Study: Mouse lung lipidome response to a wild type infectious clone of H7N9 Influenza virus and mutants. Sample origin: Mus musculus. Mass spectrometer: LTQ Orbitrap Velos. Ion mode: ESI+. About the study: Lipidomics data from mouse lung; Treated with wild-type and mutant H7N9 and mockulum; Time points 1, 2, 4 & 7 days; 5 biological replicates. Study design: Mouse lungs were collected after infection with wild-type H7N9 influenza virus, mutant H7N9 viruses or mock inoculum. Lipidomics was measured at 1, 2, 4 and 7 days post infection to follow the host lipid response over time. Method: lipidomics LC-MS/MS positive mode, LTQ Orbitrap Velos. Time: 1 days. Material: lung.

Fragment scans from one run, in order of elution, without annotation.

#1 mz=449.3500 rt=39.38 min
99.0930 = 18
100.1342 = 9
141.0322 = 65
142.0608 = 51
143.0488 = 14
148.9936 = 4
149.9560 = 6
289.1752 = 42
290.1460 = 99
291.1267 = 100
307.1144 = 4
308.2365 = 17
309.2368 = 17
431.3512 = 5

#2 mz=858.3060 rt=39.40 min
208.0327 = 14
283.0285 = 26
472.4800 = 8
516.4698 = 6
575.5865 = 16
576.4773 = 9
597.6017 = 13
598.6117 = 19
615.5406 = 9
623.8909 = 6
651.7449 = 18
673.5715 = 100
691.6390 = 8
741.1672 = 6
760.6311 = 10
770.4000 = 48
771.6281 = 94
799.3187 = 14
808.5815 = 7
826.7642 = 6
839.8593 = 21
840.6388 = 28

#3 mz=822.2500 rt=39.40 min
119.0056 = 5
166.9173 = 5
184.0724 = 100
190.8471 = 5
195.0022 = 12
222.0135 = 21
260.8563 = 5
277.9383 = 6
300.2068 = 5
407.3388 = 5
477.7501 = 5
544.2657 = 5
579.3857 = 6
725.0898 = 6

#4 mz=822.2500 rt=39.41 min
184.0733 = 54
222.0099 = 42
433.3828 = 12
486.2630 = 15
575.6141 = 26
603.5339 = 13
607.4983 = 18
620.3982 = 12
622.5581 = 13
623.5988 = 16
637.5494 = 31
649.4663 = 100
681.6813 = 16
720.4795 = 19
746.1367 = 11
759.4762 = 14
762.4862 = 23
763.5894 = 28
779.6461 = 13
787.5121 = 10
803.7687 = 17
804.6227 = 95

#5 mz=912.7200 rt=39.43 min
287.0536 = 24
519.6812 = 20
565.6459 = 21
628.4481 = 25
652.7511 = 37
653.5016 = 26
656.4639 = 23
727.6205 = 53
750.7485 = 22
767.4927 = 18
782.4813 = 22
791.7192 = 31
792.6416 = 100
793.5587 = 72
795.5405 = 29
797.2993 = 27
827.4972 = 23
854.7849 = 55
894.0404 = 22
894.7404 = 65
895.6710 = 62
904.2190 = 17

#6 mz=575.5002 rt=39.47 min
123.0688 = 8
133.0453 = 6
135.0006 = 11
137.0197 = 7
147.0791 = 10
149.0462 = 10
161.0685 = 8
163.0327 = 14
175.0311 = 13
177.0937 = 10
221.1388 = 6
239.1893 = 51
245.1231 = 20
249.1585 = 7
263.1617 = 81
301.2942 = 10
313.1897 = 12
319.2361 = 85
501.5150 = 21
519.4752 = 13
557.4315 = 8
575.5069 = 100

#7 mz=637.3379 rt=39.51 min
215.0764 = 4
229.0256 = 4
285.1362 = 5
297.0750 = 15
311.1561 = 4
353.1552 = 24
367.1721 = 12
375.0948 = 37
385.2318 = 5
417.1567 = 4
431.1781 = 100
581.2540 = 43

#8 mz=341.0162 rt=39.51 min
324.9852 = 92
341.0161 = 100

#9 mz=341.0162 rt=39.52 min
121.1083 = 5
165.1512 = 5
197.0768 = 5
249.2357 = 4
263.2608 = 6
265.2533 = 7
281.2806 = 31
283.2516 = 5
285.3354 = 10
295.2956 = 10
299.2141 = 11
305.3042 = 8
322.3525 = 27
323.3179 = 45
325.0097 = 100
326.0288 = 38

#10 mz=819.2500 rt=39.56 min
209.0490 = 7
297.1042 = 5
463.3808 = 4
516.3102 = 4
521.2522 = 8
536.4204 = 5
557.2713 = 4
563.4766 = 6
573.8560 = 5
575.5864 = 71
601.6479 = 50
602.6350 = 49
620.7646 = 5
633.7592 = 5
634.6887 = 18
647.5664 = 100
648.5871 = 6
665.8070 = 8
761.7980 = 4
800.6171 = 4

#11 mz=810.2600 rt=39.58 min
184.0297 = 43
283.0646 = 16
284.0194 = 9
357.2134 = 9
373.1005 = 13
374.1123 = 13
375.1339 = 12
432.0871 = 12
433.1578 = 27
506.3157 = 11
507.1491 = 26
509.2148 = 9
624.4973 = 13
625.6058 = 100
669.5814 = 18
746.4664 = 20
747.2198 = 36
750.7191 = 12
751.6954 = 11
791.6040 = 9
792.5986 = 19
793.6296 = 9

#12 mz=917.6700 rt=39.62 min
469.3669 = 53
470.3605 = 100
471.4567 = 62
869.5310 = 4

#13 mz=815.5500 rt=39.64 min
184.0009 = 24
623.6567 = 7
629.7198 = 10
630.6644 = 100
797.6469 = 9
798.6619 = 4

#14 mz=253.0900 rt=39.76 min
177.0810 = 4
193.1158 = 18
195.0581 = 30
197.2056 = 7
207.1721 = 17
210.9994 = 54
217.1559 = 14
224.1524 = 4
235.1995 = 100

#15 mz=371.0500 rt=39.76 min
116.9676 = 14
195.0351 = 100
268.9489 = 9
310.9958 = 10
329.0062 = 12
371.0532 = 6

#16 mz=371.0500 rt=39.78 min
128.9329 = 9
146.9821 = 7
194.9622 = 12
241.2220 = 7
259.1697 = 23
294.9429 = 7
311.0985 = 7
328.9823 = 71
353.0632 = 17
355.0278 = 100

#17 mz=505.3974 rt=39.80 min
137.0143 = 6
221.0601 = 11
281.2587 = 10
282.0805 = 9
283.0116 = 19
342.9599 = 5
347.0691 = 8
364.0478 = 6
387.1236 = 6
400.4659 = 6
417.0320 = 13
447.5003 = 5
459.3320 = 8
460.3897 = 100
461.4017 = 12
463.5235 = 8
469.6890 = 11
471.2782 = 6
486.0523 = 5
487.3597 = 42
488.3735 = 7
489.2205 = 19

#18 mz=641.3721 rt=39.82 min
194.9871 = 100
283.3415 = 6
341.3563 = 5
432.3099 = 5
433.1843 = 5
447.4285 = 4
456.4286 = 8
539.3864 = 5
558.4844 = 6
583.4924 = 8
595.4760 = 5
596.3721 = 6
606.5632 = 5
623.5436 = 31
624.6492 = 5

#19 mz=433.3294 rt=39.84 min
85.0819 = 26
99.1364 = 10
127.0733 = 52
141.0500 = 51
148.9746 = 27
275.0882 = 90
289.0894 = 100
293.1657 = 25
307.1805 = 21
320.9255 = 32
322.9164 = 21
415.3002 = 16
416.2907 = 4

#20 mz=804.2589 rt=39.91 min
207.0673 = 5
223.1043 = 5
267.0257 = 6
281.0427 = 46
297.0506 = 15
341.0630 = 17
355.1548 = 44
371.0742 = 50
389.0547 = 9
429.1027 = 58
445.1536 = 42
503.1264 = 100
519.1949 = 19
619.6659 = 19
740.3496 = 9
741.2289 = 54
745.5800 = 7
761.5897 = 5
786.7115 = 11

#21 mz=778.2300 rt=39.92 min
184.0503 = 12
281.0099 = 14
283.0324 = 9
355.0998 = 16
361.2725 = 12
371.1715 = 20
372.1003 = 10
373.1390 = 20
418.3166 = 23
429.0891 = 11
430.1488 = 12
431.1539 = 18
445.1273 = 14
446.2185 = 9
447.1787 = 14
503.1086 = 16
504.1484 = 14
505.1669 = 32
521.2355 = 13
743.1541 = 100
759.9324 = 8
760.7271 = 18

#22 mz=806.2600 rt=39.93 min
184.0567 = 23
281.0493 = 38
282.1027 = 32
283.0824 = 32
341.1117 = 23
355.0993 = 31
357.1198 = 26
371.2758 = 43
372.1287 = 25
373.0554 = 36
429.1871 = 27
430.1306 = 23
431.1308 = 64
446.2086 = 30
447.2354 = 28
503.1800 = 30
504.1713 = 52
505.1110 = 100
521.2405 = 24
621.6371 = 23
743.2405 = 99
788.6290 = 51

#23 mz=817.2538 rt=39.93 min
198.9816 = 12
562.3480 = 4
601.5242 = 100
633.0459 = 7
633.6898 = 26
645.6479 = 4
757.8120 = 5
773.6019 = 6
799.6039 = 5
800.5869 = 7

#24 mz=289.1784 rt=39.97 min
97.1098 = 5
107.0033 = 12
122.9879 = 6
179.1036 = 6
184.0911 = 4
219.2691 = 4
226.1404 = 5
227.0976 = 6
228.2252 = 14
229.1357 = 16
231.1192 = 4
233.2536 = 5
243.2361 = 9
245.1718 = 10
247.0953 = 9
248.0501 = 7
253.1520 = 13
253.8378 = 6
257.2239 = 11
261.2162 = 5
271.1557 = 100
272.0185 = 34

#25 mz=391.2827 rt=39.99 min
113.0735 = 34
148.9664 = 100
166.9765 = 22
261.0154 = 22
279.1127 = 94
373.3792 = 6

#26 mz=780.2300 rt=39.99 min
100.1116 = 9
136.1593 = 4
146.9807 = 6
184.0723 = 100
185.0752 = 7
198.9733 = 16
245.9504 = 4
294.3459 = 4
393.3000 = 6
418.7231 = 5
563.5015 = 11
630.6912 = 4
639.4990 = 5
649.1727 = 5

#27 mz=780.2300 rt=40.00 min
183.9766 = 50
198.8888 = 14
281.1901 = 10
283.0707 = 14
373.1452 = 12
419.3214 = 15
431.1344 = 10
433.1781 = 12
505.2291 = 22
506.1706 = 19
507.1465 = 27
563.6182 = 85
639.6406 = 44
655.7141 = 11
720.5179 = 22
721.5835 = 47
735.5729 = 13
744.0826 = 14
745.2212 = 100
761.7015 = 42
762.6998 = 20
763.5448 = 12

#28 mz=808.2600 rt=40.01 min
183.9801 = 27
283.0394 = 5
299.0900 = 6
357.1505 = 5
374.1010 = 6
431.0658 = 11
447.1650 = 6
505.1194 = 8
506.1986 = 11
507.1297 = 11
623.5325 = 100
666.6266 = 7
667.6401 = 17
702.6782 = 7
720.5809 = 5
721.5570 = 8
727.0127 = 5
745.2123 = 21
748.3025 = 14
749.5359 = 9
789.7035 = 21
790.6698 = 23

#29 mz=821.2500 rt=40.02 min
95.0853 = 7
120.0842 = 5
120.9657 = 43
124.0359 = 10
184.0725 = 100
195.0014 = 12
219.1958 = 5
222.0126 = 71
237.8510 = 6
240.1173 = 5
254.2034 = 5
278.7721 = 6
313.2755 = 8
353.2219 = 5
361.3659 = 5
450.9751 = 11
460.2258 = 6
623.7565 = 5
661.3464 = 6
753.0544 = 7

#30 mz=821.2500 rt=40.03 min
184.0417 = 22
221.9812 = 71
339.3032 = 90
340.3009 = 32
433.2944 = 17
575.5884 = 21
576.6269 = 100
577.5373 = 55
602.5208 = 17
603.5857 = 55
604.6787 = 19
607.6140 = 18
621.5955 = 37
627.0596 = 77
648.5734 = 50
649.5439 = 16
719.5782 = 48
720.5172 = 22
761.5804 = 46
762.5646 = 29
802.6062 = 38
803.5332 = 94

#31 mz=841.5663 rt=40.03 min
108.1433 = 7
119.0842 = 7
131.1346 = 8
146.9814 = 14
184.0722 = 100
185.0764 = 11
193.0362 = 39
198.9734 = 47
243.9945 = 9
272.0915 = 7
357.2195 = 7
415.2210 = 17
463.2197 = 32
537.2918 = 8
573.4808 = 12
586.2475 = 27
656.5662 = 63
678.8630 = 8
679.9422 = 7
697.4719 = 15
756.5587 = 12
829.6498 = 7

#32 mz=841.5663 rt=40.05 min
586.3556 = 6
649.5682 = 8
655.5916 = 11
656.6025 = 100
756.6433 = 12
781.6279 = 4
782.6400 = 4
823.6614 = 11

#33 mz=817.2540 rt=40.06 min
184.0722 = 100
185.0761 = 10
193.0319 = 5
195.0009 = 8
198.9731 = 75
216.9842 = 6
513.2544 = 7
535.2386 = 7

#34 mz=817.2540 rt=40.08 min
183.9844 = 62
184.9764 = 13
198.8924 = 51
219.1362 = 32
526.3981 = 19
535.4263 = 22
577.3544 = 21
583.3821 = 14
599.5497 = 58
600.5344 = 39
631.7706 = 100
632.5656 = 99
645.4948 = 51
663.6188 = 16
688.3318 = 85
743.5724 = 17
756.9181 = 18
757.7366 = 19
772.4950 = 14
785.4678 = 54
798.6527 = 37
799.5945 = 54

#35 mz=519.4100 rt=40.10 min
173.1194 = 7
281.0944 = 27
313.2321 = 8
317.9186 = 8
341.2284 = 8
365.3628 = 8
415.2136 = 9
419.3339 = 9
443.2675 = 7
447.4815 = 15
456.3487 = 10
459.3809 = 22
461.3274 = 20
463.3457 = 8
473.5395 = 16
474.3225 = 47
483.4389 = 9
491.3460 = 9
500.5818 = 8
501.4825 = 100
502.3804 = 49
503.2156 = 53

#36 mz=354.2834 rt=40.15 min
103.0454 = 100
175.0553 = 70
266.9854 = 4
336.3439 = 8
337.2089 = 34

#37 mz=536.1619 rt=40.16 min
149.0442 = 57
167.0546 = 14
221.0832 = 12
223.0622 = 11
225.0418 = 4
239.0942 = 5
281.0499 = 71
299.0605 = 100
326.9639 = 6
341.0164 = 10
344.9747 = 25
359.0271 = 12
415.0349 = 37

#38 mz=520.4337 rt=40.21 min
181.0603 = 5
265.1355 = 7
280.9822 = 6
335.1120 = 6
339.1443 = 5
391.2816 = 8
407.3786 = 5
421.4435 = 6
431.1293 = 7
447.3763 = 13
457.3552 = 8
458.3066 = 7
460.8999 = 9
461.5011 = 15
463.3627 = 7
475.4440 = 7
476.3568 = 30
477.4366 = 5
486.3661 = 6
503.3158 = 100
504.3257 = 37
505.2027 = 7

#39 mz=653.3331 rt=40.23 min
353.1836 = 7
369.1693 = 9
391.0998 = 26
447.1765 = 100
447.8852 = 6
597.3733 = 13

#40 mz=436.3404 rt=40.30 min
98.9837 = 34
100.1118 = 100
109.1006 = 5
128.9542 = 4
149.0227 = 24
167.0009 = 5

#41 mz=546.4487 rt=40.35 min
441.3799 = 5
447.3103 = 100
459.3063 = 4
528.2781 = 14
529.4567 = 17

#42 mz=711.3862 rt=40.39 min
264.2359 = 4
265.1505 = 5
369.2470 = 11
531.5232 = 10
587.5648 = 6
597.3137 = 4
610.3907 = 6
613.5044 = 12
637.3888 = 5
648.4714 = 31
651.8394 = 5
653.3218 = 98
665.4944 = 8
666.4701 = 100
693.6337 = 13
694.5905 = 5

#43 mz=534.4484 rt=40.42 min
137.0189 = 10
328.3217 = 9
330.1311 = 9
404.2914 = 21
434.6826 = 9
441.4254 = 10
447.4150 = 28
452.6965 = 9
460.3431 = 7
461.3372 = 21
471.2909 = 40
474.0086 = 29
475.0398 = 30
476.3788 = 14
488.3307 = 10
489.3621 = 23
491.3679 = 12
498.3867 = 12
499.5009 = 9
516.4570 = 94
517.3914 = 100
525.6265 = 18

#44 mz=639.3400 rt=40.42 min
281.1285 = 1
282.1328 = 2
311.1399 = 4
312.1431 = 4
313.1444 = 1
337.1923 = 2
338.1953 = 3
367.2021 = 4
368.2054 = 8
369.2079 = 3
375.1107 = 3
376.1145 = 4
377.1170 = 1
385.2126 = 1
386.2148 = 2
431.1726 = 12
432.1764 = 22
433.1790 = 10
639.3461 = 100

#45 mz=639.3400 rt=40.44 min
311.2662 = 4
338.2302 = 4
354.2901 = 4
367.2401 = 6
368.2231 = 13
375.1565 = 34
376.1278 = 35
377.1246 = 11
386.2874 = 4
431.1963 = 59
432.2090 = 100
433.2227 = 36
582.3679 = 4
583.3325 = 4

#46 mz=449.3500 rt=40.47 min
85.0594 = 18
86.1042 = 8
99.0973 = 15
100.0827 = 8
141.0499 = 61
142.0644 = 50
143.0431 = 15
148.9798 = 6
149.9801 = 6
289.0536 = 33
290.0886 = 95
291.1006 = 100
307.2108 = 5
308.1181 = 16
309.1091 = 18
431.3629 = 11

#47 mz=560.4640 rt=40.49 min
267.0573 = 8
272.2170 = 7
355.2879 = 8
403.1868 = 7
420.2050 = 6
430.2776 = 13
433.3853 = 10
451.1884 = 9
459.5332 = 7
461.4166 = 100
465.5240 = 9
479.4327 = 8
486.3478 = 10
497.3812 = 29
500.2232 = 9
501.1936 = 9
502.7201 = 8
515.4572 = 40
524.6207 = 6
542.5244 = 66
543.3739 = 39
551.1204 = 7

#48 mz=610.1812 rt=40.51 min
149.0442 = 18
221.0833 = 27
239.0936 = 13
281.0500 = 16
285.0083 = 31
299.0605 = 22
344.9748 = 6
355.0682 = 100
400.9833 = 11
415.0349 = 11
418.9931 = 7

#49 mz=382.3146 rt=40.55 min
103.0443 = 100
175.0993 = 55
283.2631 = 4
294.2474 = 5
304.3546 = 4
322.2295 = 6
337.2954 = 20
346.2401 = 5
347.3001 = 11
364.2521 = 50
365.2766 = 17

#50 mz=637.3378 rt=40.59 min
255.0766 = 3
281.1287 = 5
311.1392 = 11
337.1913 = 6
353.1862 = 2
367.2017 = 17
375.1103 = 7
385.2120 = 5
431.1725 = 39
449.1288 = 8
581.2358 = 4
637.3453 = 100

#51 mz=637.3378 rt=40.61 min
311.0962 = 4
337.1594 = 5
353.1743 = 7
367.1723 = 12
375.0864 = 40
385.1779 = 5
431.1738 = 100
432.0669 = 4
449.1170 = 7
581.2579 = 28

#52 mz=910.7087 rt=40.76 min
282.9919 = 24
357.0878 = 14
430.1866 = 20
432.0337 = 22
595.4474 = 11
611.7081 = 10
628.5801 = 11
639.3584 = 11
650.6677 = 48
651.6997 = 13
689.6200 = 14
725.5460 = 20
771.8691 = 10
791.4995 = 14
823.5161 = 13
836.7563 = 14
850.6614 = 100
851.5823 = 41
852.6528 = 37
875.6997 = 22
892.8292 = 52
893.7429 = 34

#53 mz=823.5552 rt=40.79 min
104.1065 = 33
120.9657 = 28
125.0001 = 7
181.0732 = 6
184.0725 = 100
185.0761 = 7
193.0239 = 6
222.0132 = 61
223.0154 = 10
268.7240 = 5
299.1469 = 5
305.9794 = 73
307.1987 = 7
329.1539 = 7
330.3743 = 6
570.3751 = 6
640.4977 = 6
646.4660 = 7
659.1990 = 7
722.3898 = 6
749.3057 = 6
784.2466 = 6

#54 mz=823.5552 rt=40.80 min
183.9658 = 11
221.9544 = 16
305.8835 = 42
306.9844 = 13
570.3477 = 11
602.6141 = 9
629.1174 = 14
630.1929 = 11
638.5959 = 27
651.7438 = 10
699.5364 = 11
705.6326 = 16
722.4813 = 17
732.4515 = 10
747.6365 = 9
761.1359 = 11
763.7679 = 12
764.4962 = 30
765.6395 = 13
787.3126 = 19
805.4524 = 100
806.6124 = 25

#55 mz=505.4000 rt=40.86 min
183.0411 = 6
211.1394 = 5
257.0313 = 6
268.2658 = 6
281.1448 = 5
283.0727 = 11
299.1087 = 7
302.2675 = 5
389.0140 = 6
417.2804 = 17
429.0234 = 7
429.9744 = 7
445.4762 = 15
447.4730 = 9
457.5329 = 5
459.4167 = 10
460.4059 = 100
461.3770 = 10
469.3139 = 16
487.3748 = 71
488.4505 = 33
489.3899 = 9

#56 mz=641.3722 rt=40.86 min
97.9409 = 83
105.0692 = 81
110.1505 = 80
140.9786 = 85
182.8631 = 92
258.0340 = 93
264.2416 = 100
304.6917 = 87
412.3630 = 95
437.2831 = 94
445.0023 = 85
530.8380 = 90
622.8460 = 88

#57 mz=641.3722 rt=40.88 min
194.9507 = 100
265.1270 = 7
341.2481 = 8
447.2334 = 13
456.3669 = 17
483.1673 = 15
493.1877 = 7
509.4267 = 7
517.5594 = 27
536.2940 = 8
543.6345 = 8
560.4338 = 11
577.8085 = 8
578.6173 = 18
581.5757 = 14
583.4786 = 16
597.3636 = 8
609.5863 = 14
611.8882 = 9
622.7769 = 7
623.4872 = 50
624.3311 = 13

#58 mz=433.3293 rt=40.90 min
85.0718 = 28
99.0567 = 12
127.0469 = 55
141.0276 = 59
148.9289 = 21
275.0642 = 93
289.0581 = 100
293.1638 = 22
307.1177 = 21
320.8536 = 31
322.8965 = 21
415.3055 = 14
416.3047 = 5

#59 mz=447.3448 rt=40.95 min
99.0901 = 11
141.0447 = 53
148.9123 = 8
289.0572 = 100
307.1261 = 20

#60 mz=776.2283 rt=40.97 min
183.9629 = 39
223.1526 = 6
266.9870 = 7
281.0318 = 25
297.1364 = 12
341.1611 = 11
355.0562 = 30
371.0782 = 28
390.3119 = 7
392.3704 = 6
429.1935 = 31
445.1465 = 27
503.1193 = 65
519.1044 = 16
591.7286 = 17
593.5150 = 6
635.6053 = 11
716.5256 = 13
717.5710 = 16
741.1198 = 100
757.6958 = 9
758.6583 = 27
